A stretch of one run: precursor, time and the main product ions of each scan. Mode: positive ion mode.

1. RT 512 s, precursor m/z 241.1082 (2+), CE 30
Ion m/z  Relative intensity (%)
160.0420  100
84.0811  88
130.0858  30
114.0370  25
91.0545  19
147.1121  18
141.1015  18
217.0636  11
161.0456  7
204.1337  6
220.0417  6
116.0702  5
196.0957  4
176.0698  4
70.0654  4
162.0375  3
159.9679  3
85.0842  3

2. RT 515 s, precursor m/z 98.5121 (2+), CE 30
Ion m/z  Relative intensity (%)
81.0702  100
79.0546  21
55.0549  13
87.0042  9
70.0656  7
71.0495  4
57.0341  4
100.0758  4
53.0392  3

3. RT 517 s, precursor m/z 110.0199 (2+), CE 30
Ion m/z  Relative intensity (%)
87.0043  100
97.0096  39
88.0045  33
113.9635  22
96.0094  17
131.9738  14
98.5121  13
115.9638  9
77.9991  8
99.5124  6
87.5058  6
69.0704  6
133.9739  5
86.5057  4
82.0655  4
55.0549  3
106.0147  3

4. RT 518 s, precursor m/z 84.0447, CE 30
Ion m/z  Relative intensity (%)
84.0446  100
56.0501  24
53.0029  3
67.0547  2
57.0339  1

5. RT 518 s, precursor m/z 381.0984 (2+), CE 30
Ion m/z  Relative intensity (%)
160.0420  100
298.0511  23
114.0370  20
231.0423  15
177.0320  14
217.0631  12
130.0494  10
176.0698  8
220.0417  7
235.0194  7
161.0456  6
473.1140  6
527.1241  6
122.0267  5
116.0703  4
295.0735  3
70.0656  3

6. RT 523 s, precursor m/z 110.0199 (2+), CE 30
Ion m/z  Relative intensity (%)
87.0043  100
88.0045  41
97.0097  36
113.9636  21
96.0095  18
131.9738  13
98.5122  12
115.9639  9
77.9990  7
99.5125  7
69.0704  6
86.5059  5
133.9740  5
116.9718  4
82.0655  4
106.0149  4
68.0499  3
87.5059  3

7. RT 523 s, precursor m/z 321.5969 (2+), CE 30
Ion m/z  Relative intensity (%)
160.0420  100
114.0371  28
336.0996  21
91.0544  19
218.0584  18
179.0477  16
233.0576  15
217.0632  12
76.0219  12
162.0213  10
308.0893  8
220.0409  6
290.0955  5
161.0458  5
176.0698  5
408.1202  4
70.0656  4
337.1024  4

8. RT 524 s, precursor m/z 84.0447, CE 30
Ion m/z  Relative intensity (%)
84.0447  100
56.0501  24
53.0029  4
67.0547  1

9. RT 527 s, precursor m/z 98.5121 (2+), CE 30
Ion m/z  Relative intensity (%)
81.0702  100
79.0546  23
55.0549  13
70.0656  11
87.0042  10
71.0496  5
53.0393  5
57.0341  5
100.0758  4
113.9635  3
56.9653  3

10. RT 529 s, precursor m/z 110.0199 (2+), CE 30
Ion m/z  Relative intensity (%)
87.0043  100
88.0045  38
97.0096  37
113.9635  22
96.0094  16
98.5121  15
131.9738  13
115.9639  10
77.9990  9
99.5123  7
87.5056  7
69.0704  6
133.9741  5
86.5058  5
82.0655  4
106.0149  4
55.0548  4
116.9717  4

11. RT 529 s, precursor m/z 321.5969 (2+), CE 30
Ion m/z  Relative intensity (%)
160.0420  100
114.0370  27
336.0995  22
91.0544  19
218.0583  18
179.0477  15
233.0578  15
217.0632  12
76.0219  11
162.0213  10
308.0896  8
220.0413  6
161.0460  6
176.0700  6
290.0956  5
408.1200  5
337.1024  5
70.0656  4

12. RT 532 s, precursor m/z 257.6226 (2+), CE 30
Ion m/z  Relative intensity (%)
164.0924  100
150.0908  85
192.1011  29
295.1499  29
228.1043  9
151.0943  7
165.0966  6
309.1427  4
121.0646  4
207.0990  4
296.1528  4
193.1051  3

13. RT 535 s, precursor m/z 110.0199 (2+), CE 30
Ion m/z  Relative intensity (%)
87.0043  100
88.0044  40
97.0096  37
113.9635  24
96.0094  18
131.9737  14
98.5121  14
115.9639  10
99.5122  8
77.9991  6
133.9741  5
87.5059  5
86.5059  5
69.0703  5
106.0147  5
82.0655  4
68.2413  3

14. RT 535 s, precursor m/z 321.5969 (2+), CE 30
Ion m/z  Relative intensity (%)
160.0421  100
114.0369  26
91.0545  22
336.0999  20
218.0587  18
179.0479  16
233.0576  14
76.0220  12
217.0633  11
162.0214  9
308.0888  8
176.0696  6
161.0448  6
130.0495  6
220.0415  5
69.3086  5
116.0704  5
337.1011  5

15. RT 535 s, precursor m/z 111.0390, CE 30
Ion m/z  Relative intensity (%)
88.0044  100
97.0096  97
98.0073  29
89.0021  28
69.0703  11
106.0148  8
55.0549  6
78.9992  6
87.0042  5
68.0500  5

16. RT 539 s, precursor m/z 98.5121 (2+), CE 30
Ion m/z  Relative intensity (%)
81.0702  100
79.0546  21
55.0549  13
87.0042  6
70.0656  6
57.0341  5
71.0495  4
56.9654  3
53.0392  3
100.0759  3

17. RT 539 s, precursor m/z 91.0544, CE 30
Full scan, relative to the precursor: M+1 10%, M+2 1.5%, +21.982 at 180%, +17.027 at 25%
Ion m/z  Relative intensity (%)
91.0544  100
65.0391  14
56.9654  1
73.0845  1
89.0020  1

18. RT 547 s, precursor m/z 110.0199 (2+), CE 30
Ion m/z  Relative intensity (%)
87.0043  100
97.0096  43
88.0044  41
113.9635  22
96.0095  17
131.9738  14
98.5121  12
99.5123  10
115.9639  10
77.9990  7
133.9741  7
69.0704  5
87.5059  5
86.5058  5
82.0655  5
108.5174  4
106.0147  4
116.9716  4

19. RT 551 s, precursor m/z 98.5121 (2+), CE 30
Ion m/z  Relative intensity (%)
81.0702  100
79.0546  20
55.0549  13
87.0043  7
70.0656  6
57.0341  5
71.0497  4
56.9654  3
53.0393  3

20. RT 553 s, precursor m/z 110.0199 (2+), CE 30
Ion m/z  Relative intensity (%)
87.0043  100
88.0044  51
97.0096  45
113.9635  21
96.0094  18
131.9737  14
98.5121  12
115.9639  11
99.5122  9
133.9741  8
77.9990  8
86.5057  7
87.5059  6
69.0703  5
106.0147  5
82.0654  4
116.9717  3
108.5174  3

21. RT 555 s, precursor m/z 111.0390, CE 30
Ion m/z  Relative intensity (%)
97.0097  100
88.0045  98
89.0022  28
98.0073  26
69.0704  10
106.0148  8
55.0549  6
87.0044  5
78.9993  5
68.0501  4
69.0340  4
83.0495  3

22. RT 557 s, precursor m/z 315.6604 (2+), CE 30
Ion m/z  Relative intensity (%)
162.1194  100
179.0477  53
288.1943  42
76.0219  39
264.1945  36
162.0213  35
323.2314  27
308.0892  25
130.0494  25
306.2050  23
84.0447  20
233.0578  19
162.6211  19
298.1422  15
246.1840  10
280.2625  9
260.2004  7
76.0396  7

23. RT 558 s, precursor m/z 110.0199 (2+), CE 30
Ion m/z  Relative intensity (%)
87.0043  100
97.0096  44
88.0044  40
113.9635  23
96.0094  17
98.5121  15
131.9738  15
115.9638  11
99.5123  9
77.9990  8
86.5058  6
87.5057  6
133.9740  6
69.0704  4
106.0149  4
116.9718  3
82.0654  3

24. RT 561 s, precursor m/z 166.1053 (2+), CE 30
Ion m/z  Relative intensity (%)
114.1093  100
120.0805  91
86.9901  30
210.1842  29
58.9956  28
143.1028  24
104.5884  18
105.0004  16
142.9663  15
114.6111  13
134.5896  11
95.0856  8
121.5820  8
84.9600  8
83.0858  7
76.0219  6
81.0701  6
69.0703  5

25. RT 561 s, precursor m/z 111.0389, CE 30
Ion m/z  Relative intensity (%)
88.0045  100
97.0096  92
98.0073  24
89.0022  24
69.0703  10
106.0147  10
87.0043  6
55.0549  4
78.9991  4
68.0500  4

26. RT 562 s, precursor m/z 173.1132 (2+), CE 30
Ion m/z  Relative intensity (%)
149.9398  100
128.0525  91
73.0111  57
127.1170  45
210.1845  43
128.5898  42
100.0394  41
131.9293  37
56.0501  32
150.1107  27
145.0966  19
87.0266  17
111.5960  16
90.9033  16
114.1094  16
128.1067  15
133.1167  13
128.0700  13

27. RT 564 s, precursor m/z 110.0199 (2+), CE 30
Ion m/z  Relative intensity (%)
87.0043  100
88.0045  45
97.0096  43
113.9635  22
96.0094  21
131.9738  14
98.5121  13
115.9639  12
99.5123  9
77.9991  8
86.5058  7
133.9741  6
87.5059  6
116.9716  5
82.0655  4
69.0703  4
106.0147  3

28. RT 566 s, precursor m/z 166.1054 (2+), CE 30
Ion m/z  Relative intensity (%)
114.1094  100
120.0805  55
86.9902  30
210.1844  30
58.9956  26
143.1029  22
104.5885  20
105.0005  17
134.5897  15
114.6112  10
142.9664  9
121.5822  8
95.0856  8
81.0702  8
83.0858  6
76.0219  6
109.1014  5
84.9600  5

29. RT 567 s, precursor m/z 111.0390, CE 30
Ion m/z  Relative intensity (%)
88.0045  100
97.0097  96
89.0022  27
98.0073  26
106.0148  10
69.0704  9
78.9991  5
87.0043  5
55.0549  5
68.0499  3

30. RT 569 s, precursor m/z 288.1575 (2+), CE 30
Ion m/z  Relative intensity (%)
214.6317  100
130.0495  76
84.0446  38
163.1160  32
76.0219  29
183.1736  29
162.0213  26
215.1334  22
172.1234  20
81.0702  19
163.1281  19
67.7067  18
134.1248  17
116.0163  16
250.6419  14
95.0856  13
144.0107  12
250.2164  11

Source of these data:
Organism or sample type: Homo sapiens
Strain: RKO
Material: colorectal cancer cells
Method: positive mode, HSS T3 reversed phase
Time: 72 h pyruvate deprivation
Treatment: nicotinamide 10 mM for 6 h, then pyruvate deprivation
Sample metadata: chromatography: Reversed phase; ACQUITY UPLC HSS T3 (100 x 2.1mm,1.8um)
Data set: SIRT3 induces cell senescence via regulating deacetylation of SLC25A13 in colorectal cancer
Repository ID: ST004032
